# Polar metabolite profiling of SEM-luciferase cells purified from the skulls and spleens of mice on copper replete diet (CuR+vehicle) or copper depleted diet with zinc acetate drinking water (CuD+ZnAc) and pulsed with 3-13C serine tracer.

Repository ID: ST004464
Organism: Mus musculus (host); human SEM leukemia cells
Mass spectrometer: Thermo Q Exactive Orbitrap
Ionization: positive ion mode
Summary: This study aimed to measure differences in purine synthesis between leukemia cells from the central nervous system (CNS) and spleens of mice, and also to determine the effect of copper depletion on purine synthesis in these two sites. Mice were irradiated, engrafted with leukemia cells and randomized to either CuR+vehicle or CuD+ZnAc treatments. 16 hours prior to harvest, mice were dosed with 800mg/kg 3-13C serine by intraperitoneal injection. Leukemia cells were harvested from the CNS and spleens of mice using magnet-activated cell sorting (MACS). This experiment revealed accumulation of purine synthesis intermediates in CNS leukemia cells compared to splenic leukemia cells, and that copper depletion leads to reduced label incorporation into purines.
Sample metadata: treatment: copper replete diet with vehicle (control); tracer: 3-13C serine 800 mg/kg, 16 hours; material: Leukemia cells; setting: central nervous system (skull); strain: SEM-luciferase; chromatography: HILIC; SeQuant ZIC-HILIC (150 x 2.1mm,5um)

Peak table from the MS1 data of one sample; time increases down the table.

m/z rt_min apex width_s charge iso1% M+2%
708.481 11.22 3.4e5 19 - - -
830.393 11.22 2.5e5 9 - - -
291.073 11.22 2.4e5 12 - - -
619.789 11.22 2.0e5 17 - - -
708.189 11.22 1.3e5 8 - - -
467.968 11.24 5.3e5 13 - - -
344.092 11.24 2.4e5 13 - - -
645.097 11.24 2.1e5 12 - - -
313.052 11.24 1.3e5 8 - - -
905.889 11.24 1.2e5 19 - - -
380.318 11.24 1.2e5 8 - - -
766.975 11.24 1.1e5 8 - - -
766.588 11.26 1.9e5 22 - - -
353.308 11.26 1.1e5 20 - - -
472.310 11.26 1.0e5 34 - - -
174.997 11.28 1.4e5 14 - - -
260.012 11.28 1.1e5 6 - - -
830.809 11.30 1.4e5 8 - - -
117.113 11.34 3.1e5 17 - - -
767.053 11.34 1.1e5 13 - - -
768.048 11.36 3.5e5 15 1 38 -
711.902 11.36 2.6e5 29 - - -
156.990 11.36 1.5e5 21 - - -
708.620 11.36 1.2e5 8 - - -
134.966 11.36 1.1e5 10 - - -
82.899 11.36 1.1e5 6 - - -
114.110 11.36 1.1e5 49 - - -
221.146 11.38 3.4e5 13 - - -
207.107 11.38 2.3e5 13 - - -
830.476 11.40 2.8e5 13 - - -
620.290 11.40 1.2e5 7 - - -
118.090 11.40 1.0e5 8 - - -
262.043 11.42 1.3e6 127 - - -
590.055 11.42 1.1e6 14 1 28 -
204.145 11.42 3.4e5 19 - - -
264.046 11.42 2.7e5 23 - - -
320.095 11.42 2.3e5 12 - - -
358.081 11.42 1.5e5 22 - - -
366.048 11.42 1.3e5 14 - - -
160.180 11.42 1.2e5 50 - - -
143.081 11.42 1.2e5 37 - - -
86.060 11.42 1.1e5 98 - - -
993.082 11.44 2.2e5 25 - - -
158.128 11.44 1.8e5 16 - - -
409.055 11.44 1.3e5 17 - - -
432.255 11.44 1.0e5 9 - - -
635.107 11.48 6.1e5 12 1 28 -
620.039 11.48 1.8e5 30 - - -
199.143 11.48 1.2e5 76 - - -
184.132 11.48 1.2e5 10 - - -
433.014 11.48 1.0e5 9 - - -
277.093 11.49 5.5e5 13 - - -
830.643 11.49 1.9e5 21 - - -
671.040 11.49 1.7e5 8 - - -
185.069 11.49 1.1e5 37 - - -
322.063 11.51 9.7e5 13 - - -
616.128 11.51 9.0e5 12 1 22 -
993.684 11.51 7.0e5 17 - - -
993.483 11.51 6.2e5 23 - - -
993.282 11.51 5.0e5 21 - - -
621.034 11.51 4.6e5 18 - - -
994.085 11.51 3.2e5 24 - - -
766.668 11.51 2.8e5 20 - - -
711.974 11.51 2.3e5 14 - - -
619.132 11.51 2.0e5 12 - - -
259.085 11.51 1.8e5 10 - - -
269.203 11.51 1.4e5 75 - - -
709.615 11.53 1.1e6 16 1 48 -
307.071 11.53 9.4e5 13 2 35 -
428.059 11.53 9.4e5 16 1 14 -
828.726 11.53 6.7e5 12 - - -
993.884 11.53 5.9e5 25 - - -
625.961 11.53 5.0e5 15 - - -
410.051 11.53 3.8e5 20 - - -
621.912 11.53 3.0e5 23 - - -
669.045 11.53 3.0e5 12 - - -
619.788 11.53 2.0e5 19 - - -
829.226 11.53 1.7e5 14 - - -
831.059 11.53 1.6e5 10 - - -
724.040 11.53 1.5e5 21 - - -
139.017 11.53 1.3e5 19 - - -
181.060 11.53 1.1e5 46 - - -
413.983 11.53 1.1e5 14 - - -
621.535 11.55 1.2e6 24 - - -
710.474 11.55 1.0e6 28 - - -
248.070 11.55 5.7e5 12 - - -
621.786 11.55 5.1e5 12 - - -
711.093 11.55 3.6e5 12 - - -
578.891 11.55 2.3e5 14 - - -
312.026 11.55 2.1e5 14 - - -
427.061 11.55 1.8e5 17 - - -
426.966 11.55 1.5e5 21 - - -
520.952 11.55 1.3e5 10 - - -
227.063 11.55 1.2e5 17 - - -
990.902 11.55 1.2e5 12 - - -
545.994 11.55 1.2e5 10 - - -
232.077 11.55 1.2e5 14 - - -
708.333 11.55 1.1e5 10 - - -
70.065 11.55 1.1e5 30 - - -
563.915 11.55 1.1e5 7 - - -
621.159 11.57 1.1e6 34 2 66 -
547.937 11.57 6.1e5 14 1 28 19
528.906 11.57 4.2e5 20 - - -
522.898 11.57 3.7e5 15 - - -
968.920 11.57 3.3e5 10 - - -
325.029 11.57 3.1e5 16 - - -
523.937 11.57 2.1e5 15 - - -
530.000 11.57 1.6e5 9 - - -
323.066 11.57 1.5e5 8 - - -
647.943 11.57 1.5e5 14 - - -
324.203 11.57 1.3e5 82 - - -
140.070 11.57 1.2e5 19 - - -
180.044 11.57 1.2e5 8 - - -
621.410 11.59 1.3e6 29 - - -
404.987 11.59 9.7e5 17 1 14 -
422.013 11.59 8.4e5 17 - - -
985.947 11.59 4.0e5 9 - - -
711.831 11.59 2.5e5 3 - - -
319.063 11.59 2.0e5 14 - - -
372.929 11.59 1.8e5 13 - - -
230.061 11.59 1.3e5 13 - - -
723.753 11.59 1.3e5 7 - - -
256.221 11.59 1.1e5 121 - - -
249.066 11.61 9.5e5 14 - - -
97.028 11.61 5.5e5 23 - - -
97.026 11.61 4.8e5 14 - - -
830.393 11.61 3.4e5 10 - - -
353.308 11.61 1.1e5 43 - - -
245.071 11.63 5.6e5 13 - - -
306.081 11.63 1.6e5 12 - - -
474.962 11.63 1.5e5 10 - - -
844.222 11.63 1.2e5 8 3 118 -
752.483 11.63 1.0e5 17 - - -
263.080 11.65 1.2e6 15 1 10 -
317.036 11.65 6.8e5 25 - - -
215.079 11.65 5.7e5 17 - - -
712.044 11.65 5.4e5 25 - - -
711.046 11.65 2.1e5 17 - - -
724.183 11.65 1.6e5 9 - - -
561.935 11.65 1.3e5 13 - - -
370.149 11.65 1.0e5 6 - - -
927.973 11.67 3.0e5 10 - - -
844.389 11.67 1.2e5 13 - - -
142.938 11.67 1.2e5 22 - - -
711.187 11.67 1.2e5 15 - - -
384.058 11.69 6.6e5 16 1 16 -
259.014 11.69 1.9e5 14 - - -
352.071 11.69 1.5e5 22 - - -
712.118 11.69 1.5e5 12 - - -
335.047 11.69 1.1e5 21 - - -
665.431 11.69 1.0e5 12 - - -
135.080 11.71 1.0e5 35 - - -
188.127 11.71 1.0e5 122 - - -
465.984 11.73 1.3e6 14 1 18 -
152.056 11.73 1.0e6 17 1 10 -
766.746 11.73 2.2e5 37 - - -
623.158 11.73 2.1e5 10 - - -
622.037 11.73 2.1e5 16 - - -
585.017 11.73 1.6e5 15 - - -
623.534 11.73 1.3e5 10 - - -
305.038 11.73 1.1e5 13 - - -
118.090 11.73 1.0e5 6 - - -
766.898 11.75 2.1e5 7 - - -
623.409 11.75 1.8e5 27 - - -
224.125 11.75 1.0e5 7 - - -
318.040 11.75 1.0e5 16 - - -
406.076 11.78 2.1e5 12 - - -
422.070 11.80 1.1e5 6 - - -
333.031 11.80 1.0e5 16 - - -
706.478 11.82 2.0e5 15 - - -
389.013 11.82 1.5e5 17 - - -
184.066 11.82 1.4e5 15 - - -
267.188 11.82 1.2e5 45 - - -
176.994 11.84 8.0e5 12 - - -
712.329 11.84 4.6e5 19 - - -
180.086 11.84 3.8e5 102 - - -
994.284 11.84 2.3e5 27 - - -
119.085 11.84 2.0e5 37 - - -
124.999 11.84 1.2e5 51 - - -
109.101 11.84 1.0e5 13 - - -
172.096 11.84 1.0e5 88 - - -
828.392 11.86 1.1e6 32 - - -
292.972 11.86 9.9e5 12 - - -
225.013 11.86 7.2e5 17 - - -
712.187 11.86 5.3e5 20 - - -
236.994 11.86 4.5e5 21 - - -
330.993 11.86 3.9e5 13 - - -
830.724 11.86 3.6e5 22 - - -
357.026 11.86 3.3e5 22 - - -
712.473 11.86 3.0e5 19 - - -
314.952 11.86 3.0e5 14 - - -
710.903 11.86 2.7e5 40 - - -
289.971 11.86 2.5e5 15 - - -
297.045 11.86 1.9e5 12 - - -
184.081 11.86 1.7e5 58 - - -
332.988 11.86 1.5e5 10 - - -
98.984 11.86 1.3e5 25 - - -
120.080 11.86 1.3e5 50 - - -
301.141 11.86 1.2e5 28 - - -
156.990 11.86 1.1e5 13 - - -
